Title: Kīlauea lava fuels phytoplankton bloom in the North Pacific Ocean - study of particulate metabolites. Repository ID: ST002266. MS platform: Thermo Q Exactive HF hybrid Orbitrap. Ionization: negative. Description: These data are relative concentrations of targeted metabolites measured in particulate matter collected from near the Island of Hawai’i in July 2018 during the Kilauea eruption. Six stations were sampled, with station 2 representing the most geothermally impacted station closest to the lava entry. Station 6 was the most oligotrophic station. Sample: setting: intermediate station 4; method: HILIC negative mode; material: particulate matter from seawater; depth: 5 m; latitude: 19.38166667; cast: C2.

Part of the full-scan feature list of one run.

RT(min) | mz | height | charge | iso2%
3.34 | 87.0076 | 7.8e4 | - | -
3.35 | 109.0397 | 2.8e5 | - | -
3.35 | 132.8669 | 9.5e4 | - | -
3.35 | 212.8345 | 8.1e4 | - | -
3.35 | 156.0658 | 5.7e4 | - | -
3.37 | 126.9519 | 1.1e5 | - | -
3.37 | 260.1295 | 6.6e4 | - | -
3.39 | 127.8963 | 6.1e4 | - | -
3.40 | 60.8694 | 2.8e5 | - | -
3.40 | 214.0803 | 2.6e5 | - | -
3.40 | 60.9741 | 9.9e4 | - | -
3.40 | 325.1846 | 8.6e4 | - | -
3.42 | 61.0021 | 1.9e5 | - | -
3.42 | 61.0035 | 1.3e5 | - | -
3.45 | 60.9796 | 8.9e4 | - | -
3.46 | 133.9907 | 8.6e4 | - | -
3.46 | 226.1084 | 7.1e4 | - | -
3.46 | 141.0911 | 5.6e4 | - | -
3.46 | 192.9108 | 5.5e4 | - | -
3.48 | 61.0168 | 1.7e5 | - | -
3.48 | 61.9980 | 1.2e5 | - | -
3.48 | 227.7374 | 1.1e5 | - | -
3.49 | 134.8936 | 7.4e4 | - | -
3.49 | 128.0344 | 6.3e4 | - | -
3.51 | 154.9922 | 1.3e5 | - | -
3.53 | 60.9669 | 1.5e5 | - | -
3.53 | 222.9914 | 9.1e4 | - | -
3.57 | 118.9258 | 7.7e4 | - | -
3.59 | 156.9957 | 8.7e4 | - | -
3.60 | 148.1123 | 7.7e4 | - | -
3.60 | 337.3312 | 5.2e4 | - | -
3.64 | 87.0075 | 6.4e4 | - | -
3.65 | 63.9995 | 8.3e4 | - | -
3.67 | 83.0239 | 3.2e5 | - | -
3.67 | 167.0569 | 3.1e5 | - | -
3.67 | 239.1129 | 6.1e4 | - | -
3.68 | 222.9697 | 5.7e4 | - | -
3.68 | 157.0499 | 5.1e4 | - | -
3.70 | 141.0740 | 1.3e5 | - | -
3.70 | 60.9788 | 1.0e5 | - | -
